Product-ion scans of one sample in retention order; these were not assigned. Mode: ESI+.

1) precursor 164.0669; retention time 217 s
82.0143 / 1976
84.9601 / 473
91.0546 / 294
100.0246 / 9999
102.0918 / 265
116.9662 / 246
117.9665 / 787
118.0351 / 3012
120.1016 / 258
123.0406 / 1174
136.0761 / 236
139.9823 / 512
140.0297 / 455
140.9821 / 1101
141.0248 / 5087
141.0504 / 292

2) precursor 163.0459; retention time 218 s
80.9455 / 1811
84.9602 / 823
98.9559 / 453
105.0337 / 377
116.9662 / 3296
122.0189 / 657
138.0344 / 718
139.9820 / 5556
140.0296 / 9999
163.0456 / 4231

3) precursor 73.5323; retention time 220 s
56.0502 / 9999
57.0342 / 3347
63.9419 / 701
64.0561 / 683
68.3868 / 752
69.4835 / 679

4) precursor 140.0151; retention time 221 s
56.9655 / 2195
57.9355 / 207
74.0970 / 9999
80.9455 / 484
114.0890 / 688
116.9655 / 1743
116.9731 / 389

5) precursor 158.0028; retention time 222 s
56.9654 / 424
78.9975 / 2226
97.0079 / 6562
106.9921 / 5073
120.0238 / 588
125.0025 / 9999
130.0078 / 688
148.0184 / 1018
158.0028 / 247

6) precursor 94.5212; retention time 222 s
62.0244 / 803
71.0296 / 9999
72.0284 / 1571
80.0348 / 1872
81.0335 / 336
82.0141 / 206
83.0381 / 525

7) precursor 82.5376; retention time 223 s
56.0501 / 1766
56.9654 / 9999
68.9962 / 1399
71.0297 / 8476

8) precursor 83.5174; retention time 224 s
56.0501 / 9999
57.3512 / 1450
71.4415 / 3122
77.2880 / 1601

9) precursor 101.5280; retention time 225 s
56.9655 / 9999
70.0131 / 1689
79.0183 / 5327
88.0235 / 1739

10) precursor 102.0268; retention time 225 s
56.9655 / 9999
70.0131 / 1288
79.0183 / 4775
88.0235 / 2369

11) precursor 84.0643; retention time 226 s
56.0501 / 9999
60.9582 / 334
67.0549 / 412

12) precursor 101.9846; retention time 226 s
56.9655 / 9999
70.0131 / 1207
79.0183 / 5253
88.0235 / 2373

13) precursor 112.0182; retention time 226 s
56.9655 / 4997
61.0404 / 892
68.0080 / 2668
70.9423 / 518
77.0133 / 9999
84.0815 / 370
86.0184 / 3730
89.0023 / 7524
98.0074 / 3745
100.0292 / 497

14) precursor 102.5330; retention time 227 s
56.9655 / 9999
70.0132 / 788
79.0184 / 4050
88.0236 / 1910

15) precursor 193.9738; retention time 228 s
58.0658 / 2739
107.0494 / 1888
135.0440 / 9999

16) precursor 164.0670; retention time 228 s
56.9657 / 276
81.9455 / 400
82.0143 / 1941
84.9604 / 226
100.0246 / 9999
117.9667 / 616
118.0348 / 2629
118.0649 / 285
123.0403 / 1929
139.9818 / 291
140.0295 / 835
140.9821 / 1338
141.0247 / 5297
141.0509 / 347

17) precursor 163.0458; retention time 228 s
80.9455 / 1616
84.9601 / 536
98.9559 / 443
105.0337 / 488
116.9662 / 2927
122.0188 / 544
138.0340 / 826
139.9821 / 4624
140.0296 / 9999
163.0457 / 5141

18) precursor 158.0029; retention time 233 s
56.9655 / 448
60.9873 / 252
70.9608 / 258
78.9975 / 2408
97.0079 / 6879
106.9922 / 6059
112.0759 / 312
120.0238 / 578
125.0025 / 9999
130.0079 / 1030
148.0185 / 843
158.0027 / 296

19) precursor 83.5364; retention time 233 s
56.0503 / 9999
59.6469 / 1689
65.1296 / 1664
65.8540 / 1821

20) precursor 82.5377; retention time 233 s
55.0550 / 2597
56.9655 / 9999
71.0297 / 7987

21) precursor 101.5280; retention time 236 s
56.9654 / 9999
70.0131 / 1716
79.0183 / 5122
88.0235 / 1717

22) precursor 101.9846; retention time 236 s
56.9655 / 9999
70.0131 / 1334
79.0184 / 4738
88.0235 / 2358

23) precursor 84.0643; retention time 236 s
56.0502 / 9999
60.9582 / 263
67.0548 / 410

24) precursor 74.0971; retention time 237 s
56.0502 / 3163
57.0342 / 1596
59.0083 / 108
74.0970 / 9999

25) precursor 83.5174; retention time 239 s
54.2461 / 1772
56.0502 / 9999
71.3001 / 2911

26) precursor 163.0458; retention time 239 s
80.9455 / 1501
84.9601 / 638
98.9557 / 319
105.0337 / 366
116.9663 / 2658
122.0192 / 679
138.0340 / 888
139.9820 / 4301
140.0297 / 9999
163.0456 / 5195

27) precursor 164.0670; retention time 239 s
71.0340 / 443
71.0375 / 218
82.0144 / 1806
100.0247 / 9999
116.9665 / 254
117.9658 / 307
118.0350 / 2724
120.1019 / 364
123.0404 / 1738
136.0754 / 201
139.0293 / 224
140.0301 / 461
140.9827 / 1067
141.0246 / 4155
141.0342 / 718
141.0499 / 252
164.0697 / 337

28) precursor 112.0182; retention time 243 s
56.9655 / 5854
59.0370 / 438
61.0403 / 1949
61.0608 / 443
68.0081 / 2976
73.0366 / 538
77.0133 / 9999
84.0812 / 471
86.0185 / 4316
89.0022 / 6757
98.0077 / 6225

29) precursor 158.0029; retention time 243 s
56.9654 / 429
78.9976 / 2423
97.0079 / 6723
106.9922 / 5883
112.0757 / 254
120.0239 / 656
125.0025 / 9999
130.0080 / 1052
148.0185 / 1225
158.0025 / 280

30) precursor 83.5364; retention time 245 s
52.1630 / 1973
56.0501 / 9999
72.2172 / 2281

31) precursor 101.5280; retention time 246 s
56.9655 / 9999
70.0131 / 1750
79.0184 / 5248
88.0235 / 1678

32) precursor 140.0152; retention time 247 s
56.9655 / 3102
74.0970 / 9999
80.9457 / 262
114.0890 / 578
116.9650 / 1079
116.9723 / 850

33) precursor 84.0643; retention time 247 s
56.0502 / 9999
63.0164 / 279

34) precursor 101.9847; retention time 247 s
56.9655 / 9999
70.0131 / 1379
79.0184 / 4980
88.0236 / 2396

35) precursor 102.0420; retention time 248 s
56.9655 / 9999
70.0132 / 1406
79.0184 / 5244
88.0236 / 2324

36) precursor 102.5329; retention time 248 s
56.9655 / 9999
70.0130 / 991
79.0184 / 3850
88.0235 / 1831

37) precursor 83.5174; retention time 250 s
50.1053 / 1684
56.0503 / 9999
69.5786 / 1483
70.0540 / 1637

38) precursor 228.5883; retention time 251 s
56.9655 / 2695
107.0495 / 1368
112.9912 / 758
131.0016 / 975
135.0804 / 3881
149.0121 / 457
152.0486 / 784
161.0539 / 619
161.0960 / 352
165.0564 / 1277
169.0171 / 381
171.0564 / 2707
174.0619 / 1090
180.0618 / 3798
184.0645 / 716
187.0277 / 320
189.0672 / 529
191.1065 / 359
193.0703 / 825
199.0695 / 1224
208.0748 / 9999
209.1172 / 314
217.0801 / 1537
225.0426 / 446

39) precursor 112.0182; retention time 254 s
56.9655 / 5380
61.0403 / 2232
68.0081 / 4279
70.9424 / 567
77.0134 / 9999
81.9281 / 464
86.0184 / 3877
88.0046 / 685
89.0023 / 8383
91.0244 / 481
95.0244 / 499
98.0076 / 4526
100.0291 / 821

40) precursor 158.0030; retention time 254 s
56.9655 / 404
78.9975 / 2452
97.0079 / 7045
106.9922 / 5288
120.0236 / 607
125.0026 / 9999
130.0080 / 1030
148.0183 / 1193
158.0027 / 286

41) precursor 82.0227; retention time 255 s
56.9655 / 9999
79.0183 / 451

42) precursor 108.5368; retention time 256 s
56.9655 / 3076
60.0546 / 686
67.0548 / 1219
77.0014 / 1155
86.0069 / 9999
95.0120 / 1271

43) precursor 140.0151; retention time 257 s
56.9655 / 2782
57.9354 / 281
74.0970 / 9999
80.9457 / 276
114.0888 / 1010
116.9654 / 1145
116.9731 / 545

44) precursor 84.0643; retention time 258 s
56.0502 / 9999
67.0550 / 456

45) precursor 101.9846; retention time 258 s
56.9655 / 9999
70.0131 / 1282
79.0184 / 5024
88.0235 / 2340

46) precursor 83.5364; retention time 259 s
56.0502 / 9999
61.3455 / 2540
70.2703 / 1989

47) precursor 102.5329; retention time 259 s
56.9655 / 9999
70.0130 / 1035
79.0184 / 3896
88.0235 / 2013

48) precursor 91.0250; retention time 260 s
56.9655 / 9999
65.0393 / 404
73.0848 / 309
79.0182 / 1193
88.0235 / 609

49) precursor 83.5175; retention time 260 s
53.2680 / 2246
55.4352 / 2037
56.0502 / 9999
68.9047 / 2331

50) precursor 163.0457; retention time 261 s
80.9455 / 995
84.9601 / 355
98.9559 / 271
105.0335 / 278
116.9663 / 1527
122.0193 / 563
138.0342 / 668
139.9820 / 2588
140.0297 / 9999
163.0457 / 5019

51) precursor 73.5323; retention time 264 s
56.0502 / 9999
57.0342 / 3376
57.4526 / 758
71.5806 / 1961

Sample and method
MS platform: Q Exactive Plus
Sample: setting: city: Binger; extract: methanol/dichloromethane/ethyl acetate/acetonitrile 1:1:1:1; state: OK; method: C18 reverse phase, positive mode, Q Exactive Plus; material: backyard soil
Project: Universtiy of Oklahoma USA soils 2019
